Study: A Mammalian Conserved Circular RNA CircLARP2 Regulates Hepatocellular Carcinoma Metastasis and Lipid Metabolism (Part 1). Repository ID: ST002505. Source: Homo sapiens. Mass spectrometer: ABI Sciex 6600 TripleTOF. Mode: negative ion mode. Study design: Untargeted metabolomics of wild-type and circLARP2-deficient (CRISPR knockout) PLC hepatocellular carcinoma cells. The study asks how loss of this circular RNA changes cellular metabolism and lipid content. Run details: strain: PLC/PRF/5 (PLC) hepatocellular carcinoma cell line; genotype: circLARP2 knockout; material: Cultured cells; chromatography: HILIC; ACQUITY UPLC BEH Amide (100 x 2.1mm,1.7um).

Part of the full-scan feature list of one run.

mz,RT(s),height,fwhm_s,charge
331.053,271,4.2e3,7,1
318.099,271,3.0e3,10,-
365.152,271,2.8e3,7,1
147.084,271,1.7e3,10,-
190.041,271,1.6e3,5,-
448.162,272,5.7e3,5,-
348.111,272,4.9e3,6,-
102.057,272,3.8e3,7,-
431.148,272,1.4e3,6,-
349.107,273,1.7e3,8,-
217.120,273,8.7e3,6,-
454.108,273,2.1e3,3,-
78.959,273,1.8e3,12,-
142.052,273,1.5e3,8,-
221.111,273,1.3e3,7,-
330.113,273,1.3e3,11,-
420.124,273,1.2e3,5,-
346.093,273,1.1e3,6,-
217.116,274,5.8e3,6,-
276.063,274,4.1e3,6,-
317.092,274,4.0e3,7,-
292.036,274,3.1e3,10,-
303.081,274,1.8e3,5,-
260.061,274,1.7e3,10,-
173.095,274,1.7e3,4,-
566.276,274,1.6e3,6,1
300.105,274,1.5e3,5,-
288.075,274,1.3e3,7,-
445.203,274,1.1e3,3,-
149.048,275,5.3e3,6,-
389.132,275,4.8e3,6,-
254.080,275,2.8e3,9,-
329.096,275,2.2e3,6,-
203.087,275,2.1e3,4,-
441.197,275,1.9e3,9,-
221.974,275,1.8e3,8,-
418.139,275,1.6e3,3,-
255.233,275,1.0e3,13,-
157.123,275,3.4e3,29,-
246.019,275,3.0e3,4,-
301.121,275,1.8e3,7,-
420.129,275,1.5e3,4,-
402.154,275,1.5e3,6,-
406.115,275,1.3e3,11,-
401.157,276,6.9e3,6,-
417.126,276,5.3e3,6,-
219.046,276,1.8e3,4,-
345.067,276,1.6e3,6,-
244.097,276,1.4e3,12,-
370.135,277,5.6e3,9,-
150.038,277,4.4e3,9,1
379.174,277,2.4e3,6,-
306.030,277,2.2e3,10,-
171.142,277,1.9e3,6,-
161.065,277,7.7e3,7,-
150.042,277,4.4e3,6,1
359.093,277,3.0e3,5,-
100.040,277,1.8e3,7,-
366.110,277,1.6e3,9,-
248.970,277,1.4e3,7,-
395.064,277,1.2e3,6,-
74.024,278,6.7e3,5,-
206.002,278,2.8e3,10,-
246.023,278,2.6e3,7,-
328.105,278,2.5e3,9,-
138.021,278,1.7e3,7,-
233.023,278,1.5e3,5,-
357.212,278,1.4e3,3,-
72.045,278,1.2e3,6,-
319.074,279,8.8e3,6,1
230.049,279,4.3e3,7,-
205.999,279,2.8e3,5,-
98.024,279,2.8e3,6,-
208.000,279,1.1e3,9,-
162.065,279,1.1e3,6,-
207.996,279,1.3e3,5,-
289.129,279,1.1e3,8,-
283.077,280,2.6e3,9,-
202.071,280,1.2e3,7,-
216.088,281,1.1e3,5,-
181.050,281,1.0e3,9,-
249.090,282,1.4e3,5,-
76.969,282,1.1e3,7,-
272.125,283,3.0e3,4,-
218.018,283,2.7e3,5,-
154.063,283,1.4e3,7,-
340.124,284,7.3e3,3,1
144.067,284,4.8e3,5,-
201.025,284,3.3e3,21,1
337.042,284,2.0e3,7,-
261.012,284,1.8e3,5,-
165.993,284,1.7e3,3,-
180.061,284,1.5e3,9,-
318.050,284,1.5e3,8,-
121.029,284,1.4e3,11,-
138.018,284,1.3e3,3,-
276.028,285,6.9e3,2,-
327.061,285,4.5e3,5,-
330.114,285,3.5e3,3,-
315.040,285,1.7e3,3,-
230.046,285,7.0e3,3,1
438.018,285,2.6e3,3,-
210.038,285,2.4e3,3,-
212.091,285,2.3e3,5,-
226.011,285,1.5e3,5,-
551.966,286,7.1e3,4,-
228.065,286,6.5e3,4,-
187.001,286,2.7e3,5,-
247.025,286,1.6e3,4,-
307.110,286,1.1e3,4,-
649.944,287,4.4e3,4,-
356.014,287,4.4e3,5,-
747.922,287,3.7e3,5,-
441.973,287,3.5e3,3,-
553.966,287,2.7e3,4,-
314.982,287,1.7e3,7,-
651.948,287,1.8e3,5,-
524.849,287,1.6e3,5,-
521.988,287,1.4e3,5,-
312.933,287,1.4e3,5,-
382.952,287,1.3e3,5,-
735.901,287,1.1e3,5,-
686.812,288,9.2e3,6,1
588.834,288,7.5e3,6,1
310.933,288,5.3e3,7,-
508.888,288,2.4e3,7,-
410.908,288,2.3e3,3,-
606.862,288,1.6e3,5,-
788.793,288,1.5e3,5,-
943.869,288,1.3e3,5,-
882.767,289,7.8e3,5,-
408.907,289,6.0e3,6,-
884.764,289,5.6e3,5,1
506.889,289,5.3e3,7,-
980.733,289,4.9e3,3,-
604.865,289,2.8e3,6,-
1176.698,289,2.5e3,5,1
330.897,289,2.5e3,3,-
508.882,289,2.2e3,5,-
412.959,289,2.1e3,5,-
132.947,289,1.6e3,7,-
720.800,289,1.4e3,5,-
820.777,289,1.4e3,5,-
1180.698,289,1.3e3,4,-
134.943,289,1.2e3,5,-
918.762,289,1.2e3,3,-
1038.783,289,9.5e3,5,1
843.829,289,8.4e3,5,-
784.785,289,8.2e3,5,1
846.829,289,7.7e3,5,1
980.742,289,4.0e3,5,1
1078.718,289,3.7e3,5,1
1042.784,289,3.5e3,5,-
490.859,289,2.7e3,7,-
1088.769,289,1.9e3,3,-
1082.718,289,1.6e3,5,1
984.725,289,1.5e3,5,-
848.813,289,1.4e3,5,-
522.003,289,1.3e3,4,-
1186.736,289,1.1e3,3,-
142.975,289,1.1e3,5,-
748.851,290,9.2e3,5,1
552.893,290,7.4e3,5,1
1136.757,290,6.4e3,5,1
351.844,290,3.0e3,6,-
868.799,290,2.5e3,5,-
526.844,290,1.6e3,4,-
592.826,290,1.6e3,5,-
722.803,290,1.1e3,5,-
61.018,291,6.4e3,28,-
156.507,291,5.3e3,7,-
964.770,291,1.6e3,5,-
449.507,291,1.5e3,5,-
547.179,291,1.2e3,5,-
703.933,291,7.7e3,4,-
805.884,291,6.0e3,3,-
709.902,291,5.2e3,3,-
801.915,291,5.1e3,3,-
899.891,291,4.0e3,3,-
1024.807,291,3.5e3,3,-
927.827,291,2.6e3,3,1
768.821,291,2.4e3,4,-
905.851,291,2.0e3,3,-
1001.831,291,1.3e3,2,-
1062.748,291,1.1e3,3,-
220.020,292,7.2e3,4,-
924.834,292,5.7e3,3,1
438.950,292,4.4e3,3,-
1022.815,292,4.2e3,3,-
803.912,292,3.7e3,3,-
807.878,292,3.7e3,3,-
883.918,292,2.9e3,3,-
732.875,292,2.6e3,4,-
731.875,292,2.1e3,3,-
1122.797,292,2.1e3,5,-
866.785,292,1.6e3,7,-
770.812,292,1.6e3,6,-
687.962,293,8.6e3,3,1
691.933,293,8.6e3,3,-
437.053,293,7.5e3,3,-
785.939,293,5.6e3,3,-
789.915,293,5.2e3,3,-
595.954,293,4.8e3,3,-
399.995,293,4.3e3,3,-
1006.839,293,3.7e3,3,-
421.075,293,3.7e3,3,-
910.859,293,3.6e3,3,-
467.059,293,3.6e3,3,-
373.057,293,2.5e3,3,-
850.821,293,2.1e3,2,-
161.046,293,1.7e3,3,-
675.962,293,9.5e3,3,1
589.990,293,7.6e3,3,-
769.962,293,6.2e3,3,-
396.024,293,5.4e3,3,-
357.078,293,4.0e3,3,-
579.982,293,2.7e3,3,-
119.050,293,2.2e3,3,-
876.909,294,8.3e3,3,-
439.085,294,6.6e3,4,-
892.888,294,5.9e3,3,-
757.964,294,5.9e3,3,-
835.987,294,5.7e3,2,-
443.061,294,4.8e3,3,-
812.878,294,4.2e3,3,-
755.993,294,3.9e3,3,-
298.048,294,2.3e3,4,-
421.971,294,2.3e3,3,-
119.035,294,1.8e3,5,-
820.019,295,8.6e3,4,-
521.086,295,5.4e3,3,-
319.130,295,4.9e3,5,-
862.945,295,4.3e3,2,-
559.038,295,3.7e3,3,-
642.042,295,3.5e3,3,-
764.959,295,7.6e3,4,-
726.014,295,7.0e3,3,-
808.017,295,5.9e3,3,-
846.968,295,5.9e3,5,-
886.046,295,5.6e3,4,-
423.110,295,5.5e3,3,-
505.117,295,4.3e3,4,-
603.093,295,3.7e3,3,-
723.046,295,3.7e3,3,-
544.060,295,3.7e3,3,-
242.065,295,3.6e3,5,-
1009.982,295,3.6e3,3,-
1106.936,295,3.4e3,3,-
230.046,295,3.4e3,8,-
341.108,295,2.4e3,3,-
934.945,295,2.1e3,4,-
852.952,295,2.1e3,5,-
140.583,296,8.8e3,5,-
337.132,296,4.6e3,3,-
263.010,296,3.7e3,4,-
426.073,296,3.1e3,5,-
890.011,296,2.7e3,3,-
1001.997,296,1.9e3,3,-
872.068,296,1.4e3,5,-
794.037,296,1.4e3,3,-
527.088,297,9.4e3,6,1
792.039,297,7.8e3,4,-
870.080,297,7.1e3,4,-
1156.996,297,6.3e3,3,1
652.005,297,4.8e3,5,-
952.076,297,4.7e3,5,-
613.060,297,4.4e3,9,-
1034.071,297,4.4e3,3,-
672.967,297,4.3e3,5,-
233.081,297,4.3e3,7,-
836.976,297,3.6e3,7,1
754.968,297,3.6e3,5,-
364.080,297,3.1e3,5,-
280.985,297,3.0e3,5,-
1050.057,297,2.4e3,5,-
669.116,297,2.1e3,5,-
508.076,297,1.7e3,3,-
979.029,297,5.8e3,7,-
874.047,297,4.3e3,5,-
1082.986,297,3.0e3,3,-
859.079,297,3.0e3,5,-
837.102,297,2.0e3,6,-
859.054,297,1.6e3,6,-
335.031,297,1.5e3,4,-
941.070,297,1.5e3,8,-
1018.115,298,5.6e3,4,1
1000.989,298,3.7e3,7,-
455.012,298,3.1e3,7,-
1022.075,298,3.0e3,6,-
161.042,298,2.9e3,5,-
1093.025,298,2.4e3,3,-
1144.022,298,1.1e3,3,-
1101.110,298,1.1e3,4,-
299.004,299,5.2e3,5,-
1174.055,299,3.0e3,5,-
928.017,299,2.4e3,5,-
1182.100,299,2.3e3,11,-
161.045,299,2.1e3,10,-
1051.541,299,1.9e3,5,-
969.534,299,1.5e3,6,-
1133.528,299,1.4e3,6,-
458.094,299,1.3e3,6,-
887.539,299,1.2e3,4,-
201.031,299,1.0e3,5,-
206.011,299,8.9e3,8,-
858.071,299,5.4e3,7,-
1010.029,299,4.0e3,7,-
783.101,299,3.7e3,4,-
836.099,299,3.5e3,6,-
373.080,299,3.3e3,5,-
1174.019,299,3.1e3,7,-
171.026,299,3.1e3,8,-
940.058,299,3.0e3,7,-
1133.555,299,2.6e3,7,2
1019.034,299,1.7e3,8,-
855.004,299,1.6e3,4,-
328.979,299,1.6e3,7,-
1104.078,299,1.6e3,7,-
1186.067,299,1.5e3,7,-
1011.014,299,1.4e3,3,-
709.011,299,1.3e3,5,-
370.016,300,7.7e3,7,-
452.018,300,6.0e3,5,-
616.021,300,5.9e3,6,-
780.037,300,5.0e3,5,-
1010.550,300,4.1e3,3,-
463.011,300,3.7e3,8,-
1092.036,300,3.6e3,6,-
944.036,300,2.9e3,5,-
772.990,300,2.3e3,5,-
545.004,300,2.0e3,5,-
611.002,300,1.4e3,6,-
969.552,300,1.3e3,6,-
1111.114,300,1.1e3,5,-
538.008,300,1.1e3,6,-
534.022,301,6.5e3,6,-
1051.037,301,5.8e3,7,-
390.031,301,4.8e3,10,1
1018.100,301,4.2e3,6,-
537.094,301,4.0e3,3,-
862.037,301,3.6e3,8,-
226.024,301,2.0e3,7,-
1018.982,301,1.8e3,6,-
283.031,301,1.6e3,10,-
1029.114,301,1.5e3,3,-
973.022,301,1.1e3,5,-
1111.072,301,1.1e3,5,-
345.010,301,5.7e3,7,-
619.023,301,2.6e3,4,-
1026.034,301,2.1e3,7,1
141.587,301,1.6e3,7,-
1092.532,301,1.6e3,7,-
854.974,301,1.6e3,5,-
447.023,301,1.5e3,7,-
1060.998,301,1.5e3,8,-
1068.986,301,1.3e3,5,-
719.346,301,1.1e3,5,-
709.018,302,4.7e3,5,-
608.994,302,4.4e3,12,-
1167.039,302,3.9e3,5,-
627.018,302,3.8e3,8,-
537.014,302,2.5e3,11,-
1128.044,302,2.4e3,8,-
1019.006,302,1.9e3,5,-
940.086,302,1.8e3,5,-
1069.019,302,1.8e3,7,-
365.027,302,1.5e3,4,-
574.996,303,7.0e3,7,-
345.018,303,6.1e3,12,-
690.996,303,3.2e3,5,-
526.990,303,3.2e3,3,-
1003.537,303,2.2e3,5,-
783.022,303,1.9e3,21,-
854.991,303,1.9e3,5,-
928.030,303,1.8e3,5,-
637.051,303,1.6e3,3,-
921.560,303,1.2e3,5,-
1175.057,303,1.1e3,5,-
856.995,303,1.1e3,5,-
410.986,303,6.9e3,10,-
822.014,303,5.3e3,6,-
936.083,303,4.8e3,8,-
531.057,303,4.1e3,4,-
904.014,303,3.8e3,11,-
492.991,303,3.1e3,9,-
657.988,303,3.0e3,4,-
381.005,303,2.5e3,5,-
958.014,303,2.4e3,5,-
632.050,303,1.8e3,7,-
719.035,303,1.8e3,4,-
702.026,303,1.8e3,8,-
1100.977,303,1.8e3,5,-
1124.065,303,1.4e3,9,-
1151.031,303,1.4e3,5,-
801.030,303,1.4e3,5,-
692.980,303,1.4e3,7,-
637.215,303,1.4e3,5,-
1029.035,303,1.4e3,4,-
795.534,303,1.1e3,10,-
1142.987,303,1.1e3,4,-
